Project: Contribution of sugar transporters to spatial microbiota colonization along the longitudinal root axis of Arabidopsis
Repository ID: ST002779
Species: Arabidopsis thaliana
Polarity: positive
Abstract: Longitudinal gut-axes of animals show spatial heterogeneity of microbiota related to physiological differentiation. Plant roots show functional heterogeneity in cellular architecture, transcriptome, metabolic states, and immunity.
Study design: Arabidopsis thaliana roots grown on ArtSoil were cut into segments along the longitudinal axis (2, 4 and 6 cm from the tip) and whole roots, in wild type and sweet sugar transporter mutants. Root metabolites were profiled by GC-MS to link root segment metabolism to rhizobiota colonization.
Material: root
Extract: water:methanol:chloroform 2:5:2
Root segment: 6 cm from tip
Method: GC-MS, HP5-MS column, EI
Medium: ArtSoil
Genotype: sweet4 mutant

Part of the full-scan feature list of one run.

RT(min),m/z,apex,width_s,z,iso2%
9.02,277.1,1.9e3,1,-,-
9.03,249.1,5.4e3,2,-,-
9.03,87.0,1.9e3,4,-,-
9.03,172.0,1.2e4,2,-,-
9.03,61.0,2.6e3,2,-,-
9.04,133.0,9.5e3,2,-,-
9.04,129.0,7.5e3,1,-,-
9.04,173.0,6.7e3,1,-,-
9.04,116.0,5.7e3,2,-,-
9.04,218.1,3.7e3,1,1,11
9.04,183.0,4.4e3,1,-,-
9.04,156.1,2.7e3,2,-,-
9.09,98.1,2.2e3,2,-,-
9.09,326.9,2.0e3,1,-,-
9.10,429.1,1.1e4,1,-,-
9.10,430.1,5.3e3,1,-,-
9.10,325.0,4.6e3,2,-,-
9.10,431.1,3.7e3,1,1,16
9.11,116.0,5.4e3,2,-,-
9.11,144.0,2.1e3,2,-,-
9.11,101.0,2.0e3,2,-,-
9.11,240.0,2.3e3,1,1,-
9.14,70.1,3.6e3,2,-,-
9.14,84.1,3.5e3,2,-,-
9.14,155.1,2.6e3,2,-,-
9.14,169.1,1.9e3,2,-,-
9.14,71.1,1.6e4,2,-,-
9.14,85.1,1.1e4,2,-,-
9.14,113.1,6.1e3,2,1,-
9.14,99.1,3.9e3,2,-,-
9.14,83.0,2.4e3,2,-,-
9.14,131.0,1.3e4,2,-,-
9.14,203.1,2.5e3,1,-,-
9.14,185.0,2.0e3,1,-,-
9.15,254.1,4.0e3,2,1,11
9.16,180.0,3.8e3,1,1,-
9.22,183.0,2.7e3,1,-,-
9.24,71.1,4.4e3,3,-,-
9.24,85.1,3.4e3,3,-,-
9.26,129.0,2.6e3,2,-,-
9.27,116.0,4.9e3,3,-,-
9.27,179.0,3.4e3,2,1,10
9.27,144.0,2.9e3,2,-,-
9.27,227.0,9.0e3,1,1,6
9.27,100.0,4.2e3,2,-,-
9.27,202.0,2.4e3,1,1,-
9.28,190.0,5.2e3,2,-,-
9.28,102.0,5.2e3,2,-,-
9.28,191.0,3.2e3,2,-,-
9.28,217.0,2.1e3,2,-,-
9.28,103.0,9.0e3,2,-,-
9.28,133.0,7.2e3,2,-,-
9.28,205.1,7.0e3,2,1,-
9.29,117.0,7.5e3,2,-,-
9.29,307.1,3.8e3,1,1,19
9.29,118.0,1.9e3,6,-,-
9.29,119.0,2.1e3,3,-,-
9.29,101.0,4.6e3,2,-,-
9.30,341.0,2.8e3,1,1,-
9.31,222.0,2.2e3,2,1,-
9.33,86.0,3.5e3,2,-,-
9.33,135.0,2.2e3,3,-,-
9.33,227.0,2.1e3,2,1,-
9.33,285.1,8.7e3,2,1,8
9.33,174.0,4.8e3,2,-,-
9.35,99.0,7.4e3,2,-,-
9.35,113.0,4.3e3,1,-,-
9.36,241.1,1.6e4,1,1,10
9.36,256.1,9.0e3,1,1,11
9.36,255.1,8.3e3,2,-,-
9.38,143.0,4.6e3,2,-,-
9.38,115.0,2.4e3,2,-,-
9.42,103.0,5.2e3,2,-,-
9.42,191.0,2.1e3,2,-,-
9.45,221.0,1.3e4,2,-,-
9.45,444.0,2.3e3,2,-,-
9.45,282.9,1.8e3,2,1,16
9.46,355.0,7.0e3,1,1,23
9.46,281.0,6.7e3,2,-,-
9.46,267.0,6.4e3,2,1,22
9.46,443.1,5.4e3,1,1,27
9.46,222.0,3.7e3,2,-,-
9.46,282.0,2.6e3,1,-,-
9.46,129.0,2.1e3,2,-,-
9.46,217.1,2.7e3,1,1,-
9.51,105.0,2.1e3,2,-,-
9.51,132.0,1.3e4,1,-,-
9.51,171.1,3.7e3,1,-,-
9.51,187.1,2.8e3,2,1,-
9.51,119.0,2.4e3,2,-,-
9.51,61.0,2.4e3,2,-,-
9.51,159.0,1.9e3,2,-,-
9.51,185.1,1.9e3,2,-,-
9.51,81.1,7.6e3,2,-,-
9.51,157.1,7.4e3,2,-,-
9.51,86.1,4.3e3,2,-,-
9.51,68.1,3.3e3,2,-,-
9.51,153.1,2.4e3,2,-,-
9.51,143.0,2.4e3,2,-,-
9.51,141.0,1.8e3,2,-,-
9.52,95.1,1.6e4,1,-,-
9.52,110.1,1.5e4,2,-,-
9.52,96.1,1.5e4,1,-,-
9.52,70.1,1.5e4,1,-,-
9.52,82.1,1.2e4,1,-,-
9.52,67.0,8.3e3,2,-,-
9.53,240.0,2.2e3,2,-,-
9.55,241.0,1.2e4,1,1,11
9.55,256.1,2.9e3,1,-,-
9.60,91.0,9.2e3,1,-,-
9.60,65.0,2.6e3,2,-,-
9.60,208.1,6.4e3,2,-,-
9.60,85.0,3.1e3,3,-,-
9.60,202.0,2.1e3,2,-,-
9.60,114.1,1.4e4,1,-,-
9.60,117.0,1.4e4,2,-,-
9.60,132.0,1.3e4,2,-,-
9.60,131.0,1.3e4,2,-,-
9.60,101.0,1.1e4,2,-,-
9.60,103.0,1.1e4,2,1,20
9.60,130.0,1.0e4,2,-,-
9.60,115.0,8.3e3,1,-,-
9.60,217.1,8.2e3,2,-,-
9.60,174.0,6.6e3,2,-,-
9.60,102.0,5.1e3,2,-,-
9.60,89.0,3.9e3,2,-,-
9.60,144.0,3.8e3,2,-,-
9.60,118.0,3.8e3,2,-,-
9.60,71.1,3.2e3,3,-,-
9.60,70.1,3.2e3,2,-,-
9.60,135.0,3.1e3,2,-,-
9.60,175.0,2.8e3,2,-,-
9.60,87.0,2.5e3,2,-,-
9.60,129.0,2.3e3,2,-,-
9.60,142.0,2.2e3,1,-,-
9.60,61.0,2.1e3,2,-,-
9.60,99.1,2.1e3,2,-,-
9.60,84.0,2.0e3,2,-,-
9.60,192.0,1.9e3,1,-,-
9.61,190.1,1.0e4,1,-,-
9.61,72.1,7.3e3,2,-,-
9.61,191.0,6.5e3,1,-,-
9.61,146.1,5.5e3,1,-,-
9.61,172.0,5.3e3,1,-,-
9.61,163.1,5.0e3,2,1,14
9.61,86.0,3.2e3,2,-,-
9.61,88.0,2.7e3,2,-,-
9.61,158.0,2.7e3,2,-,-
9.61,159.0,2.0e3,2,-,-
9.61,173.1,2.8e3,2,-,-
9.62,185.0,1.8e3,2,-,-
9.64,230.1,3.3e3,1,1,-
9.65,221.0,3.6e3,2,1,17
9.65,281.0,1.8e3,2,-,-
9.67,129.0,2.4e3,2,-,-
9.71,151.0,1.9e3,1,-,-
9.72,100.0,2.4e3,2,-,-
9.72,202.0,1.8e3,1,-,-
9.76,101.0,2.4e3,2,-,-
9.76,116.0,2.3e3,2,-,-
9.76,247.0,3.3e3,1,1,12
9.76,102.0,1.9e3,2,-,-
9.79,93.0,2.3e3,2,-,-
9.79,136.0,2.2e3,2,-,-
9.80,95.0,2.6e3,2,-,-
9.80,121.1,2.0e3,1,-,-
9.81,240.0,4.6e3,2,-,-
9.82,221.0,4.4e3,2,-,-
9.82,116.0,2.6e3,2,-,-
9.82,281.0,2.2e3,2,-,-
9.82,117.1,1.5e4,2,1,9
9.82,306.1,6.8e3,1,-,-
9.82,233.1,3.5e3,2,-,-
9.82,307.1,2.4e3,1,-,-
9.82,143.1,4.4e3,2,-,-
9.82,234.1,4.3e3,1,1,12
9.83,145.1,1.1e4,2,-,-
9.83,111.1,4.5e3,2,-,-
9.83,146.1,2.4e3,3,-,-
9.83,219.1,2.1e3,2,-,-
9.83,303.1,1.9e3,1,1,-
9.89,171.0,4.2e3,2,-,-
9.90,115.0,4.3e3,2,-,-
9.90,205.0,2.3e3,2,-,-
9.90,129.1,1.7e4,2,-,-
9.90,131.0,1.4e4,2,-,-
9.90,203.1,1.3e4,2,-,-
9.90,202.1,1.3e4,1,-,-
9.90,130.0,1.3e4,2,-,-
9.90,133.0,1.1e4,2,-,-
9.90,132.0,8.3e3,2,-,-
9.90,102.0,6.1e3,2,-,-
9.90,103.0,5.0e3,2,-,-
9.90,172.0,3.1e3,2,-,-
9.90,159.0,2.9e3,2,-,-
9.90,174.1,2.8e3,1,-,-
9.90,217.1,2.4e3,3,-,-
9.90,188.0,2.1e3,2,-,-
9.90,135.0,1.9e3,3,-,-
9.90,231.0,1.8e3,2,-,-
9.90,293.1,1.5e4,1,1,6
9.90,320.1,1.2e4,1,1,17
9.90,204.1,5.9e3,2,-,-
9.90,114.1,5.6e3,2,-,-
9.90,191.0,5.2e3,1,1,-
9.90,230.1,5.0e3,2,-,-
9.90,186.0,2.7e3,2,-,-
9.90,160.0,2.6e3,2,-,-
9.90,158.0,2.3e3,2,-,-
9.90,216.0,1.9e3,2,-,-
9.91,84.1,1.1e4,2,-,-
9.91,98.1,9.4e3,2,-,-
9.91,155.1,4.8e3,2,-,-
9.91,82.1,2.8e3,2,-,-
9.91,168.1,2.3e3,1,-,-
9.91,99.1,1.7e4,2,-,-
9.91,70.1,1.4e4,2,-,-
9.91,127.0,1.3e4,2,-,-
9.91,198.2,1.0e4,2,1,6
9.91,113.1,9.9e3,2,-,-
9.91,83.1,7.9e3,2,-,-
9.91,112.1,7.8e3,2,-,-
9.91,126.1,7.4e3,2,-,-
9.91,97.1,7.0e3,2,-,-
9.91,141.1,6.5e3,2,-,-
9.91,140.1,4.7e3,2,-,-
9.91,169.1,2.8e3,2,-,-
9.91,96.0,2.5e3,2,-,-
9.91,173.0,2.4e3,2,-,-
9.91,111.1,2.4e3,2,-,-
9.91,67.0,2.4e3,2,-,-
9.91,89.0,4.3e3,2,1,-
9.91,154.1,3.7e3,2,-,-
9.91,157.1,3.2e3,2,-,-
9.92,228.1,6.9e3,1,1,-
9.94,142.0,3.3e3,2,-,-
9.95,174.1,5.8e3,2,-,-
9.97,128.0,2.6e3,2,-,-
9.98,156.0,3.4e3,2,-,-
9.99,283.1,6.4e3,2,1,11
9.99,337.1,4.2e3,1,1,-
9.99,181.0,3.4e3,1,1,-
9.99,153.0,2.2e3,2,-,-
9.99,238.0,2.2e3,2,-,-
9.99,158.0,2.7e3,1,-,-
9.99,281.0,1.4e4,2,1,-
9.99,355.1,8.5e3,2,1,30
9.99,191.0,4.9e3,2,1,19
9.99,261.0,3.2e3,2,-,-
10.00,267.0,8.1e3,2,1,21
10.00,443.1,4.2e3,1,1,-
10.00,239.0,6.3e3,2,1,13
10.01,254.1,4.8e3,2,-,-
10.01,146.1,3.5e3,1,-,-
10.04,145.1,1.2e4,2,-,-
10.04,72.1,1.1e4,2,-,-
10.04,114.1,7.3e3,2,-,-
10.04,143.0,5.4e3,2,1,-
10.04,128.1,4.9e3,2,-,-
10.04,95.1,2.2e3,2,-,-
10.04,303.1,2.1e3,2,-,-
10.04,111.1,4.8e3,2,-,-
10.04,100.0,2.1e3,2,-,-
10.04,219.1,2.0e3,2,-,-
10.05,174.1,2.2e3,2,-,-
10.05,213.0,1.8e3,2,1,-
10.05,243.1,2.9e3,2,1,20
10.06,139.0,2.3e3,2,-,-
10.06,181.0,2.4e3,2,-,-
10.06,156.0,1.9e3,2,-,-
10.06,337.1,1.9e3,1,1,-
10.06,224.0,1.8e3,1,1,-
10.07,275.2,2.2e3,2,1,-
10.07,220.1,1.2e4,1,1,9
10.07,154.0,3.1e3,2,-,-
10.07,102.0,2.6e3,2,-,-
10.08,83.0,2.0e3,2,-,-
10.08,141.0,4.2e3,2,-,-
10.08,97.0,2.3e3,2,-,-
10.08,125.1,2.0e3,1,-,-
10.08,129.1,7.2e3,2,-,-
10.08,159.0,3.7e3,2,-,-
10.09,217.0,2.2e3,2,-,-
10.14,143.0,2.9e3,2,-,-
10.14,97.1,2.2e3,2,-,-
10.14,141.0,2.0e3,2,-,-
10.14,219.1,2.5e3,2,-,-
10.15,103.0,5.1e3,2,-,-
10.15,229.0,2.8e3,2,1,-
10.16,85.1,3.6e3,3,-,-
10.17,114.1,5.0e3,2,-,-
10.21,373.1,1.1e4,2,1,18
10.21,129.0,2.7e3,2,-,-
10.22,130.0,1.5e4,2,-,-
10.22,117.0,1.0e4,2,-,-
10.22,116.1,9.1e3,2,-,-
10.22,245.0,4.4e3,1,1,15
10.22,100.0,2.4e3,3,-,-
10.22,234.1,2.4e3,1,1,13
10.22,118.0,1.9e3,2,-,-
10.22,202.0,1.9e3,1,-,-
10.22,144.0,2.2e3,2,-,-
10.24,102.0,4.3e3,2,-,-
10.25,218.1,3.6e3,2,1,-
10.25,162.0,1.9e3,2,-,-
10.27,228.0,3.2e3,2,1,14
10.29,248.1,2.5e3,2,-,-
10.29,174.1,2.8e3,2,-,-
10.32,257.0,1.8e3,2,1,-
10.33,185.1,2.1e3,2,-,-
10.33,129.1,2.3e3,2,-,-
10.37,350.1,1.8e3,1,1,-
10.37,142.1,3.2e3,2,-,-
10.39,129.1,2.8e3,2,-,-
10.39,218.1,1.4e4,2,1,11
10.40,205.1,1.8e3,2,1,-
10.40,201.0,2.8e3,2,1,12
10.44,257.1,4.4e3,2,-,-
10.45,142.0,3.3e3,2,-,-
10.46,85.0,2.5e3,3,-,-
10.46,243.1,1.6e4,2,1,10
10.48,191.0,1.8e3,2,-,-
10.49,156.0,1.9e3,3,-,-
10.51,117.0,6.3e3,3,-,-
10.51,229.1,6.7e3,2,1,15
10.51,132.0,2.6e3,2,-,-
10.51,146.0,1.8e3,1,-,-
10.52,129.0,2.7e3,2,-,-
10.54,218.1,3.6e3,2,1,18
10.54,142.0,3.7e3,2,-,-
10.55,85.1,3.9e3,3,-,-
10.55,99.0,2.1e3,2,-,-
10.56,71.1,4.9e3,3,-,-
10.58,224.1,1.1e4,1,1,7
10.58,283.2,6.5e3,2,1,14
10.58,337.1,4.0e3,2,1,11
10.58,70.1,3.1e3,3,-,-
10.58,352.1,2.9e3,2,1,-
10.58,111.0,2.1e3,2,-,-
10.58,82.0,2.0e3,2,-,-
10.58,83.0,1.9e3,3,-,-
10.58,129.0,7.1e3,2,-,-
10.58,157.0,5.4e3,2,1,-
10.60,209.0,2.3e3,2,1,-
10.60,252.0,3.9e3,1,-,-
10.60,128.0,2.7e3,2,-,-
10.60,98.0,1.9e3,2,-,-
10.60,115.0,1.9e3,5,-,-
10.63,146.1,4.6e3,2,-,-
10.63,187.1,3.4e3,2,-,-
10.64,207.0,5.8e3,3,1,-
10.64,365.1,2.5e3,2,1,26
10.64,188.0,2.4e3,2,-,-
10.64,133.0,4.3e3,2,-,-
10.64,221.0,3.5e3,2,-,-
10.64,262.0,3.3e3,1,-,-
10.64,160.0,2.7e3,2,-,-
10.64,87.0,1.9e3,2,-,-
10.66,144.0,2.3e3,2,-,-
10.66,142.0,2.5e3,2,-,-
10.72,255.1,6.8e3,2,1,17
10.77,103.1,1.1e4,2,1,19
10.77,172.0,8.0e3,2,-,-
10.77,191.0,5.6e3,2,1,26
10.77,262.1,3.4e3,2,1,9
10.77,144.0,2.3e3,2,-,-
10.77,128.0,2.1e3,2,-,-
10.77,202.0,1.9e3,2,-,-
10.78,173.1,9.8e3,2,1,13
10.78,133.0,5.9e3,2,-,-
10.78,117.0,3.8e3,2,-,-
10.78,139.0,3.6e3,2,-,-
10.78,89.0,3.0e3,2,-,-
10.78,365.1,2.1e3,2,1,23
10.78,142.0,2.1e3,2,-,-
10.78,229.1,3.2e3,1,-,-
10.78,201.0,2.5e3,2,-,-
10.79,211.0,9.4e3,1,1,12
10.79,179.0,7.4e3,2,1,12
10.79,253.0,2.9e3,2,-,-
10.79,136.0,2.1e3,2,-,-
10.82,142.0,6.4e3,2,-,-
10.82,206.0,5.8e3,2,-,-
10.82,337.1,2.9e3,1,1,14
10.82,352.1,2.2e3,1,1,-
10.83,283.1,3.6e3,2,1,9
10.83,100.0,2.9e3,2,-,-
10.83,243.0,2.0e3,2,-,-
10.86,188.1,2.9e3,2,-,-
10.87,103.1,1.0e4,2,1,25
10.87,114.0,2.4e3,2,-,-
10.87,97.1,2.2e3,2,-,-
10.87,174.0,1.9e3,2,-,-
10.88,262.1,9.8e3,2,-,-
10.88,173.1,8.3e3,2,-,-
10.88,172.1,5.5e3,2,-,-
10.88,89.0,3.1e3,2,-,-
10.88,202.0,2.2e3,2,-,-
10.88,288.1,2.2e3,2,-,-
10.88,201.0,1.8e3,2,-,-
